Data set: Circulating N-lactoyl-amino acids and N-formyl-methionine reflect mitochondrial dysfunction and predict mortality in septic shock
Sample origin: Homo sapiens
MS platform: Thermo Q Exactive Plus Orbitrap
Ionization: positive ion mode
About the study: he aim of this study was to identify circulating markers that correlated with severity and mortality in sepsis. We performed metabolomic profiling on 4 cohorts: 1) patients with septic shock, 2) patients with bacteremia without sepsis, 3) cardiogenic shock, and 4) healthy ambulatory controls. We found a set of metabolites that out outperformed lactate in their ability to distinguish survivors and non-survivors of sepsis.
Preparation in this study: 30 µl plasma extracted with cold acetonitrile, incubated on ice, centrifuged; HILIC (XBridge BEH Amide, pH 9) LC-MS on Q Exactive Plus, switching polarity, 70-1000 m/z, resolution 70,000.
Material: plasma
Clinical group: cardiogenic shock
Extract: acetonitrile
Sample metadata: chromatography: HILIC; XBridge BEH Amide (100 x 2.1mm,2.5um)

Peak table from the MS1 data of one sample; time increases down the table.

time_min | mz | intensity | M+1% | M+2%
3.45 | 285.123 | 8.0e4 | - | -
3.45 | 367.222 | 7.7e4 | - | -
3.45 | 570.342 | 6.8e4 | - | -
3.45 | 218.139 | 6.0e4 | - | -
3.47 | 601.037 | 9.1e5 | 89 | -
3.47 | 100.112 | 8.0e5 | - | -
3.47 | 181.060 | 4.0e5 | - | -
3.47 | 630.388 | 3.4e5 | 103 | -
3.47 | 602.374 | 6.2e4 | - | -
3.47 | 122.023 | 5.9e4 | - | -
3.47 | 119.126 | 5.9e4 | - | -
3.49 | 116.107 | 8.7e5 | - | -
3.49 | 125.163 | 3.2e5 | - | -
3.49 | 259.092 | 3.0e5 | - | -
3.49 | 91.054 | 2.9e5 | - | -
3.49 | 139.050 | 1.9e5 | - | -
3.49 | 176.128 | 1.8e5 | - | -
3.49 | 893.541 | 1.4e5 | - | -
3.49 | 111.055 | 1.4e5 | - | -
3.49 | 361.273 | 1.1e5 | - | -
3.49 | 937.066 | 9.8e4 | - | -
3.49 | 915.555 | 9.8e4 | - | -
3.49 | 169.061 | 5.4e4 | - | -
3.51 | 631.056 | 1.6e5 | 60 | -
3.51 | 223.071 | 8.3e4 | - | -
3.55 | 603.292 | 4.8e5 | 32 | -
3.55 | 621.303 | 3.1e5 | 33 | -
3.55 | 892.539 | 2.8e5 | - | -
3.55 | 645.063 | 1.9e5 | - | -
3.55 | 102.128 | 1.5e5 | - | -
3.55 | 285.026 | 1.4e5 | - | -
3.55 | 583.254 | 1.3e5 | 30 | -
3.55 | 638.329 | 9.3e4 | - | -
3.55 | 182.052 | 9.0e4 | - | -
3.55 | 581.308 | 7.9e4 | - | -
3.55 | 583.323 | 5.9e4 | - | -
3.55 | 224.128 | 5.8e4 | - | -
3.55 | 591.317 | 5.8e4 | - | -
3.57 | 150.112 | 5.2e5 | - | -
3.57 | 126.066 | 4.8e5 | - | -
3.57 | 133.032 | 3.9e5 | - | -
3.57 | 154.072 | 3.4e5 | - | -
3.57 | 298.114 | 3.0e5 | - | -
3.57 | 915.054 | 1.4e5 | - | -
3.57 | 936.565 | 1.2e5 | 46 | -
3.57 | 207.049 | 1.2e5 | - | -
3.57 | 158.117 | 1.1e5 | - | -
3.57 | 430.295 | 1.0e5 | - | -
3.57 | 528.262 | 8.7e4 | - | -
3.57 | 103.021 | 7.6e4 | - | -
3.57 | 603.065 | 7.1e4 | - | -
3.57 | 958.578 | 7.0e4 | 45 | -
3.59 | 485.267 | 1.8e5 | - | -
3.59 | 579.292 | 1.5e5 | - | -
3.59 | 597.303 | 1.0e5 | - | -
3.59 | 115.021 | 6.3e4 | - | -
3.59 | 199.046 | 4.9e4 | - | -
3.61 | 227.175 | 1.0e6 | 13 | -
3.61 | 112.051 | 6.2e5 | - | -
3.61 | 182.067 | 3.6e5 | - | -
3.61 | 442.153 | 1.6e5 | - | -
3.61 | 169.133 | 1.2e5 | - | -
3.61 | 192.069 | 8.7e4 | - | -
3.61 | 244.092 | 7.6e4 | - | -
3.61 | 206.045 | 6.6e4 | - | -
3.61 | 388.196 | 5.5e4 | - | -
3.63 | 91.054 | 9.5e5 | - | -
3.63 | 181.037 | 2.2e5 | - | -
3.63 | 321.181 | 2.0e5 | - | -
3.63 | 404.191 | 1.7e5 | - | -
3.63 | 79.228 | 1.4e5 | - | -
3.63 | 83.049 | 1.4e5 | - | -
3.63 | 197.128 | 1.2e5 | - | -
3.63 | 158.081 | 1.2e5 | - | -
3.63 | 509.335 | 1.1e5 | - | -
3.63 | 674.749 | 8.2e4 | - | -
3.63 | 167.091 | 7.9e4 | - | -
3.63 | 177.127 | 6.9e4 | - | -
3.63 | 873.074 | 6.9e4 | - | -
3.63 | 228.123 | 6.4e4 | - | -
3.63 | 510.252 | 5.4e4 | - | -
3.63 | 483.296 | 5.2e4 | - | -
3.65 | 414.300 | 1.1e6 | 30 | -
3.65 | 342.044 | 8.4e5 | - | -
3.65 | 393.050 | 7.7e5 | - | -
3.65 | 391.053 | 7.3e5 | - | -
3.65 | 179.040 | 6.8e5 | - | -
3.65 | 283.050 | 4.0e5 | - | -
3.65 | 395.047 | 4.0e5 | - | -
3.65 | 287.044 | 3.9e5 | - | -
3.65 | 547.304 | 3.7e5 | 30 | -
3.65 | 464.191 | 2.7e5 | - | -
3.65 | 458.347 | 2.1e5 | - | -
3.65 | 259.104 | 2.1e5 | - | -
3.65 | 530.278 | 2.1e5 | - | -
3.65 | 645.398 | 2.0e5 | 61 | -
3.65 | 553.058 | 1.9e5 | - | -
3.65 | 199.082 | 1.9e5 | - | -
3.65 | 344.041 | 1.9e5 | - | -
3.65 | 219.076 | 1.7e5 | - | -
3.65 | 354.175 | 1.6e5 | - | -
3.65 | 143.107 | 1.6e5 | - | -
3.65 | 597.364 | 1.3e5 | - | -
3.65 | 454.292 | 1.2e5 | - | -
3.65 | 107.049 | 1.2e5 | - | -
3.65 | 129.055 | 1.1e5 | - | -
3.65 | 167.034 | 1.1e5 | - | -
3.65 | 369.129 | 1.0e5 | - | -
3.65 | 111.044 | 1.0e5 | - | -
3.65 | 230.046 | 9.7e4 | - | -
3.65 | 656.068 | 8.6e4 | - | -
3.65 | 449.337 | 7.8e4 | - | -
3.65 | 285.005 | 7.7e4 | - | -
3.65 | 283.007 | 7.6e4 | - | -
3.65 | 447.050 | 7.6e4 | - | -
3.65 | 512.267 | 7.3e4 | - | -
3.65 | 270.079 | 7.2e4 | - | -
3.65 | 723.051 | 7.1e4 | - | -
3.65 | 78.784 | 5.8e4 | - | -
3.65 | 461.282 | 5.7e4 | - | -
3.65 | 254.102 | 5.1e4 | - | -
3.65 | 105.090 | 5.0e4 | - | -
3.67 | 158.154 | 7.8e5 | - | -
3.67 | 285.047 | 5.7e5 | - | -
3.67 | 226.107 | 4.9e5 | 10 | -
3.67 | 442.059 | 4.6e5 | - | -
3.67 | 114.091 | 3.8e5 | - | -
3.67 | 332.243 | 3.7e5 | 18 | -
3.67 | 653.354 | 3.3e5 | 54 | -
3.67 | 148.042 | 3.1e5 | - | -
3.67 | 150.055 | 3.1e5 | - | -
3.67 | 478.197 | 2.3e5 | 36 | -
3.67 | 721.054 | 2.1e5 | - | -
3.67 | 225.123 | 2.0e5 | - | -
3.67 | 550.062 | 1.4e5 | - | -
3.67 | 301.139 | 1.2e5 | - | -
3.67 | 659.739 | 1.2e5 | 149 | -
3.67 | 397.044 | 1.2e5 | - | -
3.67 | 79.006 | 1.2e5 | - | -
3.67 | 79.450 | 1.1e5 | - | -
3.67 | 609.055 | 1.0e5 | - | -
3.67 | 544.311 | 1.0e5 | - | -
3.67 | 662.059 | 1.0e5 | - | -
3.67 | 630.420 | 9.2e4 | - | -
3.67 | 244.131 | 8.6e4 | - | -
3.67 | 337.050 | 8.5e4 | - | -
3.67 | 127.050 | 7.9e4 | - | -
3.67 | 445.053 | 7.3e4 | - | -
3.67 | 79.672 | 6.6e4 | - | -
3.67 | 959.080 | 5.9e4 | - | -
3.67 | 89.071 | 4.9e4 | - | -
3.69 | 448.050 | 1.0e6 | - | -
3.69 | 499.056 | 8.5e5 | - | -
3.69 | 171.076 | 7.7e5 | - | -
3.69 | 177.043 | 6.8e5 | - | -
3.69 | 501.053 | 6.5e5 | - | -
3.69 | 497.059 | 6.3e5 | - | -
3.69 | 323.171 | 6.0e5 | 14 | -
3.69 | 83.060 | 5.6e5 | - | -
3.69 | 101.071 | 4.6e5 | - | -
3.69 | 219.113 | 4.2e5 | - | -
3.69 | 707.075 | 3.8e5 | - | -
3.69 | 389.056 | 3.2e5 | - | -
3.69 | 207.113 | 2.8e5 | - | -
3.69 | 554.056 | 2.7e5 | 40 | 33
3.69 | 495.062 | 2.7e5 | - | -
3.69 | 552.059 | 2.6e5 | - | -
3.69 | 378.176 | 2.6e5 | - | -
3.69 | 102.055 | 2.3e5 | - | -
3.69 | 319.165 | 2.1e5 | - | -
3.69 | 658.065 | 2.0e5 | - | -
3.69 | 220.097 | 1.9e5 | - | -
3.69 | 605.061 | 1.7e5 | - | -
3.69 | 79.228 | 1.6e5 | - | -
3.69 | 181.072 | 1.6e5 | - | -
3.69 | 505.047 | 1.5e5 | - | -
3.69 | 412.305 | 1.5e5 | - | -
3.69 | 232.043 | 1.5e5 | - | -
3.69 | 607.058 | 1.4e5 | - | -
3.69 | 551.061 | 1.3e5 | - | -
3.69 | 339.047 | 1.2e5 | - | -
3.69 | 452.044 | 1.2e5 | - | -
3.69 | 504.207 | 9.9e4 | - | -
3.69 | 383.330 | 9.3e4 | - | -
3.69 | 131.047 | 9.2e4 | - | -
3.69 | 341.044 | 7.1e4 | - | -
3.69 | 549.335 | 6.7e4 | - | -
3.69 | 689.089 | 6.1e4 | 77 | -
3.69 | 199.144 | 5.4e4 | - | -
3.71 | 450.047 | 3.5e5 | - | -
3.71 | 503.050 | 3.2e5 | - | -
3.71 | 651.338 | 1.6e5 | 37 | -
3.71 | 289.040 | 1.2e5 | - | -
3.71 | 128.045 | 1.2e5 | - | -
3.71 | 874.072 | 9.6e4 | 64 | 53
3.71 | 234.041 | 7.9e4 | - | -
3.71 | 198.043 | 7.5e4 | - | -
3.71 | 505.308 | 6.3e4 | - | -
3.71 | 316.096 | 4.8e4 | - | -
3.73 | 240.102 | 4.7e5 | 18 | -
3.73 | 456.331 | 4.4e5 | 29 | -
3.73 | 313.085 | 3.8e5 | - | -
3.73 | 132.989 | 2.5e5 | - | -
3.73 | 194.066 | 1.9e5 | - | -
3.73 | 160.097 | 1.8e5 | - | -
3.73 | 160.133 | 1.8e5 | - | -
3.73 | 126.022 | 1.4e5 | - | -
3.73 | 249.076 | 1.4e5 | - | -
3.73 | 224.091 | 1.3e5 | - | -
3.73 | 332.133 | 1.3e5 | - | -
3.73 | 167.107 | 1.2e5 | - | -
3.73 | 76.039 | 1.1e5 | - | -
3.73 | 139.075 | 1.1e5 | - | -
3.73 | 205.064 | 1.1e5 | - | -
3.73 | 264.027 | 1.0e5 | - | -
3.73 | 145.032 | 9.9e4 | - | -
3.73 | 217.107 | 9.9e4 | - | -
3.73 | 120.011 | 9.9e4 | - | -
3.73 | 155.056 | 9.1e4 | - | -
3.73 | 271.205 | 9.0e4 | - | -
3.73 | 214.107 | 8.9e4 | - | -
3.73 | 98.060 | 8.2e4 | - | -
3.73 | 164.037 | 7.6e4 | - | -
3.73 | 141.066 | 6.2e4 | - | -
3.73 | 649.322 | 4.7e4 | - | -
3.75 | 113.060 | 1.1e6 | - | -
3.75 | 170.117 | 8.3e5 | - | -
3.75 | 190.107 | 6.0e5 | - | -
3.75 | 500.285 | 5.2e5 | 25 | -
3.75 | 204.123 | 4.9e5 | - | -
3.75 | 144.065 | 4.2e5 | - | -
3.75 | 236.095 | 3.0e5 | - | -
3.75 | 172.097 | 2.8e5 | - | -
3.75 | 468.153 | 2.4e5 | - | -
3.75 | 188.128 | 2.4e5 | - | -
3.75 | 153.041 | 2.3e5 | - | -
3.75 | 258.170 | 2.2e5 | - | -
3.75 | 203.048 | 2.0e5 | - | -
3.75 | 255.097 | 1.9e5 | - | -
3.75 | 204.087 | 1.9e5 | - | -
3.75 | 157.061 | 1.8e5 | - | -
3.75 | 146.081 | 1.8e5 | - | -
3.75 | 301.118 | 1.8e5 | - | -
3.75 | 142.123 | 1.7e5 | - | -
3.75 | 168.065 | 1.4e5 | - | -
3.75 | 307.165 | 1.3e5 | - | -
3.75 | 337.175 | 1.3e5 | - | -
3.75 | 186.076 | 1.3e5 | - | -
3.75 | 206.085 | 1.0e5 | - | -
3.75 | 198.062 | 8.2e4 | - | -
3.75 | 141.018 | 7.9e4 | - | -
3.75 | 97.065 | 7.8e4 | - | -
3.75 | 246.123 | 7.7e4 | - | -
3.75 | 303.134 | 7.3e4 | - | -
3.75 | 153.091 | 7.1e4 | - | -
3.75 | 591.317 | 6.4e4 | - | -
3.75 | 126.055 | 6.3e4 | - | -
3.75 | 135.080 | 5.8e4 | - | -
3.77 | 182.048 | 6.8e5 | - | -
3.77 | 170.970 | 3.3e5 | - | -
3.77 | 198.087 | 1.1e5 | - | -
3.77 | 405.129 | 9.4e4 | - | -
3.77 | 361.165 | 7.1e4 | - | -
3.77 | 97.076 | 5.1e4 | - | -
3.79 | 271.092 | 9.0e5 | 13 | -
3.79 | 175.071 | 8.9e5 | 6 | -
3.79 | 196.060 | 7.5e5 | - | -
3.79 | 448.305 | 6.5e5 | 28 | -
3.79 | 430.295 | 6.1e5 | 33 | -
3.79 | 124.087 | 4.0e5 | - | -
3.79 | 483.342 | 2.8e5 | 27 | -
3.79 | 412.284 | 2.4e5 | 29 | -
3.79 | 268.118 | 1.6e5 | - | -
3.79 | 102.066 | 1.3e5 | - | -
3.79 | 124.039 | 1.2e5 | - | -
3.79 | 229.154 | 1.1e5 | - | -
3.79 | 230.102 | 1.0e5 | - | -
3.79 | 454.316 | 1.0e5 | - | -
3.79 | 268.075 | 9.4e4 | - | -
3.79 | 251.128 | 8.5e4 | - | -
3.79 | 187.096 | 8.2e4 | - | -
3.79 | 239.091 | 8.0e4 | - | -
3.79 | 356.098 | 6.6e4 | - | -
3.79 | 131.057 | 5.6e4 | - | -
3.81 | 175.075 | 4.3e5 | - | -
3.81 | 120.044 | 3.5e5 | - | -
3.81 | 254.220 | 3.3e5 | - | -
3.81 | 252.125 | 3.3e5 | - | -
3.81 | 147.080 | 2.9e5 | - | -
3.81 | 244.065 | 2.8e5 | - | -
3.81 | 85.028 | 2.4e5 | - | -
3.81 | 286.139 | 2.0e5 | - | -
3.81 | 138.055 | 1.6e5 | - | -
3.81 | 196.046 | 1.6e5 | - | -
3.81 | 256.224 | 1.3e5 | - | -
3.81 | 114.070 | 9.1e4 | - | -
3.81 | 393.222 | 9.0e4 | - | -
3.81 | 237.148 | 8.4e4 | - | -
3.81 | 221.080 | 7.3e4 | - | -
3.81 | 95.085 | 7.3e4 | - | -
3.81 | 243.069 | 7.0e4 | - | -
3.81 | 132.102 | 6.8e4 | - | -
3.81 | 305.149 | 6.6e4 | - | -
3.81 | 219.138 | 5.4e4 | - | -
3.81 | 206.102 | 5.2e4 | - | -
3.83 | 100.112 | 2.8e5 | - | -
3.83 | 488.298 | 1.3e5 | 34 | -
3.83 | 273.144 | 1.2e5 | - | -
3.83 | 251.075 | 1.1e5 | - | -
3.83 | 221.092 | 9.9e4 | - | -
3.83 | 216.123 | 9.0e4 | - | -
3.83 | 174.112 | 8.2e4 | - | -
3.83 | 262.959 | 8.1e4 | - | -
3.83 | 155.070 | 7.3e4 | - | -
3.83 | 279.159 | 6.1e4 | - | -
3.83 | 635.716 | 5.7e4 | - | -
3.83 | 239.106 | 4.8e4 | - | -
3.85 | 266.138 | 6.1e5 | 13 | -
3.85 | 100.021 | 5.0e5 | - | -
3.85 | 274.118 | 4.6e5 | 14 | -
3.85 | 231.134 | 2.4e5 | - | -
3.85 | 229.118 | 2.1e5 | - | -
3.85 | 99.055 | 1.9e5 | - | -
3.85 | 302.196 | 1.4e5 | - | -
3.85 | 387.325 | 1.4e5 | - | -
3.85 | 272.070 | 1.3e5 | - | -
3.85 | 264.053 | 1.0e5 | - | -
3.85 | 635.048 | 9.8e4 | - | -
3.85 | 484.244 | 9.5e4 | - | -
3.85 | 620.372 | 7.1e4 | 111 | -
3.85 | 315.079 | 5.4e4 | - | -
3.87 | 125.096 | 9.6e5 | 9 | -
3.87 | 161.117 | 7.0e5 | - | -
3.87 | 257.226 | 6.7e5 | 21 | -
3.87 | 149.023 | 6.2e5 | - | -
3.87 | 118.065 | 4.7e5 | - | -
3.87 | 269.138 | 2.9e5 | - | -
3.87 | 97.101 | 2.6e5 | - | -
3.87 | 360.068 | 2.5e5 | - | -
3.87 | 693.749 | 2.5e5 | - | -
3.87 | 326.159 | 2.4e5 | - | -
3.87 | 144.044 | 2.3e5 | - | -
3.87 | 664.398 | 2.0e5 | 96 | -
3.87 | 299.139 | 1.9e5 | - | -
3.87 | 167.034 | 1.8e5 | - | -
3.87 | 355.113 | 1.7e5 | - | -
3.87 | 107.086 | 1.6e5 | - | -
3.87 | 528.315 | 1.6e5 | - | -
3.87 | 649.723 | 1.6e5 | 96 | -
3.87 | 125.071 | 1.5e5 | - | -
3.87 | 222.076 | 1.3e5 | - | -
3.87 | 546.093 | 1.3e5 | - | -
3.87 | 291.122 | 1.3e5 | - | -
3.87 | 338.087 | 1.2e5 | - | -
3.87 | 225.061 | 9.9e4 | - | -
3.87 | 408.179 | 9.2e4 | - | -
3.87 | 300.057 | 8.6e4 | - | -
3.87 | 458.147 | 6.9e4 | - | -
3.87 | 530.332 | 6.8e4 | - | -
3.87 | 188.092 | 6.6e4 | - | -
3.87 | 206.117 | 6.1e4 | - | -
3.87 | 83.085 | 6.0e4 | - | -
3.87 | 81.070 | 5.4e4 | - | -
3.87 | 498.269 | 5.3e4 | - | -
3.87 | 109.101 | 4.9e4 | - | -
3.89 | 134.060 | 1.0e6 | - | -
3.89 | 331.115 | 8.0e5 | 16 | -
3.89 | 298.114 | 6.6e5 | 9 | -
3.89 | 173.128 | 6.5e5 | 8 | -
3.89 | 166.072 | 4.4e5 | - | -
3.89 | 269.088 | 3.2e5 | - | -
3.89 | 337.142 | 2.1e5 | - | -
3.89 | 104.071 | 2.1e5 | - | -
3.89 | 245.096 | 1.8e5 | - | -
3.89 | 128.933 | 1.7e5 | - | -
3.89 | 350.086 | 1.2e5 | - | -
3.89 | 367.186 | 9.8e4 | - | -
3.89 | 89.035 | 8.8e4 | - | -
3.89 | 535.287 | 8.3e4 | - | -
3.89 | 142.061 | 6.9e4 | - | -
3.89 | 178.053 | 6.8e4 | - | -
3.89 | 249.021 | 6.8e4 | - | -
3.89 | 163.053 | 5.5e4 | - | -
3.89 | 119.085 | 5.5e4 | - | -
3.89 | 254.824 | 4.7e4 | - | -
3.91 | 170.081 | 4.5e5 | - | -
3.91 | 82.945 | 2.8e5 | - | -
3.91 | 148.097 | 2.3e5 | - | -
3.91 | 430.316 | 2.3e5 | - | -
3.91 | 679.074 | 2.2e5 | 110 | -
3.91 | 75.055 | 1.6e5 | - | -
3.91 | 154.123 | 1.3e5 | - | -
3.91 | 98.071 | 1.1e5 | - | -
3.91 | 347.089 | 1.1e5 | - | -
3.91 | 106.065 | 9.4e4 | - | -
3.91 | 197.102 | 8.9e4 | - | -
3.91 | 203.081 | 8.4e4 | - | -
3.91 | 274.165 | 7.6e4 | - | -
3.91 | 343.005 | 7.2e4 | - | -
3.91 | 256.820 | 6.2e4 | - | -
